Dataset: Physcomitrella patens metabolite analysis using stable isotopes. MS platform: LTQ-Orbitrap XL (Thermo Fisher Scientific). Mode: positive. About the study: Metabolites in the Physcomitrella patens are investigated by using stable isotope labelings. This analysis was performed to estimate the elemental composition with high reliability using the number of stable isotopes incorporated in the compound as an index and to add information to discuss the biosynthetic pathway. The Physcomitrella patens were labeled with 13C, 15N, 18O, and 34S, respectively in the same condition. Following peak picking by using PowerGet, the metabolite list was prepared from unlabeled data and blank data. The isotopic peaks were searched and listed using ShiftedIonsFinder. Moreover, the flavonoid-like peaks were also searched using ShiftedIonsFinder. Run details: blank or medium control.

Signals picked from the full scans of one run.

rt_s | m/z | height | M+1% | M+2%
767 | 319.146 | 3.8e3 | - | -
767 | 259.050 | 3.0e3 | - | -
767 | 201.976 | 3.0e3 | - | -
769 | 176.922 | 3.1e3 | - | -
775 | 151.035 | 5.4e3 | - | -
777 | 132.102 | 8.9e3 | - | -
777 | 110.522 | 4.2e3 | - | -
780 | 274.007 | 5.2e3 | - | -
780 | 252.048 | 3.5e3 | - | -
780 | 345.145 | 3.1e3 | - | -
782 | 306.939 | 4.5e3 | - | -
782 | 182.989 | 4.1e3 | - | -
782 | 233.175 | 3.3e3 | - | -
785 | 365.152 | 8.9e3 | - | -
785 | 206.022 | 3.7e3 | - | -
785 | 234.985 | 3.3e3 | - | -
785 | 232.973 | 3.0e3 | - | -
788 | 419.182 | 6.7e3 | - | -
788 | 251.054 | 3.0e3 | - | -
793 | 328.082 | 5.1e3 | - | -
793 | 282.069 | 3.8e3 | - | -
796 | 300.087 | 7.5e3 | - | -
796 | 420.123 | 7.2e3 | - | -
796 | 392.117 | 6.8e3 | - | -
796 | 393.183 | 3.5e3 | - | -
796 | 110.522 | 3.2e3 | - | -
796 | 187.959 | 3.1e3 | - | -
796 | 578.187 | 3.0e3 | - | -
798 | 437.175 | 9.1e3 | - | -
798 | 232.022 | 7.4e3 | - | -
798 | 346.093 | 6.6e3 | - | -
798 | 339.152 | 6.1e3 | - | -
798 | 375.065 | 5.7e3 | - | -
798 | 411.175 | 4.6e3 | - | -
798 | 374.106 | 4.0e3 | - | -
798 | 578.358 | 3.4e3 | - | -
801 | 195.993 | 1.2e4 | - | -
801 | 311.030 | 1.0e4 | - | -
801 | 374.099 | 8.3e3 | - | -
801 | 251.050 | 5.9e3 | - | -
801 | 232.975 | 4.6e3 | - | -
801 | 232.985 | 4.3e3 | - | -
801 | 467.094 | 4.2e3 | - | -
801 | 357.054 | 3.3e3 | - | -
803 | 328.075 | 7.2e3 | - | -
803 | 283.017 | 6.7e3 | - | -
803 | 237.011 | 5.1e3 | - | -
803 | 329.041 | 3.7e3 | - | -
803 | 495.125 | 3.4e3 | - | -
806 | 403.096 | 3.6e3 | - | -
809 | 194.118 | 1.0e4 | - | -
809 | 360.150 | 5.6e3 | - | -
809 | 198.398 | 4.8e3 | - | -
809 | 578.586 | 3.1e3 | - | -
809 | 234.947 | 3.0e3 | - | -
816 | 177.058 | 3.7e3 | - | -
819 | 235.026 | 4.8e3 | - | -
819 | 328.915 | 3.6e3 | - | -
822 | 117.091 | 5.1e3 | - | -
822 | 210.134 | 3.0e3 | - | -
824 | 320.094 | 4.7e3 | - | -
829 | 122.096 | 4.5e3 | - | -
832 | 198.395 | 4.3e3 | - | -
832 | 232.976 | 3.0e3 | - | -
842 | 195.993 | 1.2e4 | - | -
842 | 115.017 | 7.2e3 | - | -
842 | 182.988 | 3.4e3 | - | -
845 | 110.522 | 4.2e3 | - | -
850 | 187.959 | 3.0e3 | - | -
853 | 141.952 | 3.2e3 | - | -
863 | 578.144 | 3.1e3 | - | -
866 | 100.112 | 3.4e3 | - | -
869 | 255.196 | 3.0e3 | - | -
871 | 105.091 | 4.6e3 | - | -
871 | 232.975 | 3.7e3 | - | -
876 | 802.440 | 3.2e3 | - | -
879 | 370.226 | 7.1e3 | - | -
882 | 195.993 | 1.2e4 | - | -
882 | 196.085 | 3.5e3 | - | -
882 | 343.207 | 3.4e3 | - | -
882 | 110.521 | 3.1e3 | - | -
884 | 182.989 | 3.5e3 | - | -
887 | 121.086 | 8.2e3 | - | -
887 | 166.144 | 4.5e3 | - | -
895 | 303.289 | 3.3e3 | - | -
900 | 112.018 | 5.9e3 | - | -
908 | 166.086 | 1.2e4 | - | -
916 | 195.149 | 5.0e3 | - | -
916 | 116.524 | 4.0e3 | - | -
918 | 110.522 | 5.4e3 | - | -
926 | 209.102 | 4.0e3 | - | -
929 | 147.047 | 9.6e3 | - | -
931 | 300.202 | 3.2e3 | - | -
937 | 393.291 | 4.2e3 | - | -
937 | 578.474 | 3.1e3 | - | -
939 | 112.018 | 5.3e3 | - | -
942 | 150.044 | 1.0e4 | - | -
942 | 302.020 | 9.3e3 | - | -
942 | 324.069 | 7.8e3 | - | -
942 | 297.082 | 5.8e3 | - | -
942 | 241.074 | 5.7e3 | - | -
942 | 278.046 | 4.6e3 | - | -
942 | 283.043 | 4.0e3 | - | -
942 | 389.112 | 3.3e3 | - | -
942 | 353.023 | 3.2e3 | - | -
944 | 302.196 | 6.5e3 | - | -
944 | 198.395 | 4.1e3 | - | -
950 | 190.995 | 3.5e3 | - | -
952 | 198.395 | 4.7e3 | - | -
955 | 176.972 | 3.6e3 | - | -
957 | 204.967 | 6.3e3 | - | -
960 | 195.993 | 1.3e4 | - | -
960 | 149.953 | 3.6e3 | - | -
960 | 195.084 | 3.2e3 | - | -
963 | 200.972 | 8.0e3 | - | -
963 | 182.988 | 3.2e3 | - | -
963 | 264.132 | 3.0e3 | - | -
970 | 190.993 | 4.6e3 | - | -
976 | 758.222 | 4.2e3 | - | -
983 | 117.091 | 3.3e3 | - | -
986 | 359.281 | 1.2e4 | - | -
986 | 180.144 | 9.2e3 | - | -
986 | 182.981 | 3.0e3 | - | -
989 | 187.960 | 5.1e3 | - | -
989 | 152.477 | 3.6e3 | - | -
994 | 191.962 | 6.0e3 | - | -
994 | 316.197 | 3.5e3 | - | -
996 | 344.228 | 4.3e3 | - | -
999 | 165.112 | 1.3e4 | - | -
999 | 182.139 | 7.0e3 | - | -
1002 | 253.128 | 4.9e3 | - | -
1009 | 270.155 | 5.8e3 | - | -
1009 | 259.050 | 3.7e3 | - | -
1012 | 184.961 | 7.7e3 | - | -
1012 | 195.091 | 3.4e3 | - | -
1015 | 189.094 | 3.2e3 | - | -
1020 | 224.989 | 3.3e3 | - | -
1022 | 578.636 | 3.7e3 | - | -
1025 | 254.196 | 3.4e3 | - | -
1028 | 312.165 | 3.0e3 | - | -
1030 | 190.995 | 3.1e3 | - | -
1030 | 232.975 | 2.9e3 | - | -
1033 | 210.047 | 7.6e3 | - | -
1033 | 116.053 | 7.6e3 | - | -
1033 | 211.045 | 4.7e3 | - | -
1033 | 218.981 | 3.7e3 | - | -
1033 | 311.038 | 3.6e3 | - | -
1035 | 281.051 | 1.1e4 | - | -
1035 | 252.046 | 1.1e4 | - | -
1035 | 152.017 | 8.9e3 | - | -
1035 | 332.119 | 8.7e3 | - | -
1035 | 389.112 | 8.4e3 | - | -
1035 | 283.043 | 8.4e3 | - | -
1035 | 278.045 | 7.9e3 | - | -
1035 | 184.082 | 7.6e3 | - | -
1035 | 237.019 | 7.6e3 | - | -
1035 | 144.031 | 6.0e3 | - | -
1035 | 283.024 | 5.9e3 | - | -
1035 | 360.150 | 5.8e3 | - | -
1035 | 226.060 | 5.5e3 | - | -
1035 | 191.071 | 5.1e3 | - | -
1035 | 225.043 | 5.1e3 | - | -
1035 | 353.023 | 5.0e3 | - | -
1035 | 305.003 | 3.5e3 | - | -
1035 | 406.924 | 3.2e3 | - | -
1035 | 131.504 | 3.2e3 | - | -
1035 | 255.030 | 3.1e3 | - | -
1035 | 266.980 | 2.9e3 | - | -
1038 | 434.170 | 4.5e3 | - | -
1038 | 376.039 | 3.0e3 | - | -
1043 | 112.018 | 7.3e3 | - | -
1043 | 378.358 | 3.0e3 | - | -
1048 | 388.254 | 3.3e3 | - | -
1051 | 360.223 | 3.7e3 | - | -
1056 | 374.300 | 5.1e3 | - | -
1056 | 198.398 | 4.9e3 | - | -
1056 | 190.979 | 4.7e3 | - | -
1056 | 206.118 | 2.9e3 | - | -
1059 | 201.008 | 1.3e4 | - | -
1059 | 195.993 | 1.1e4 | - | -
1059 | 127.112 | 3.7e3 | - | -
1059 | 153.091 | 2.9e3 | - | -
1061 | 234.019 | 3.0e3 | - | -
1064 | 235.026 | 8.5e3 | - | -
1064 | 110.522 | 7.6e3 | - | -
1064 | 115.527 | 6.1e3 | - | -
1064 | 157.084 | 5.6e3 | - | -
1064 | 135.104 | 4.4e3 | - | -
1064 | 188.628 | 3.5e3 | - | -
1064 | 188.624 | 3.3e3 | - | -
1064 | 179.128 | 3.3e3 | - | -
1064 | 188.629 | 3.1e3 | - | -
1064 | 188.630 | 3.1e3 | - | -
1064 | 188.625 | 3.1e3 | - | -
1064 | 188.629 | 2.9e3 | - | -
1066 | 226.126 | 3.4e3 | - | -
1069 | 297.154 | 4.3e3 | - | -
1071 | 464.358 | 3.8e3 | - | -
1074 | 314.181 | 1.3e4 | - | -
1074 | 213.160 | 4.2e3 | - | -
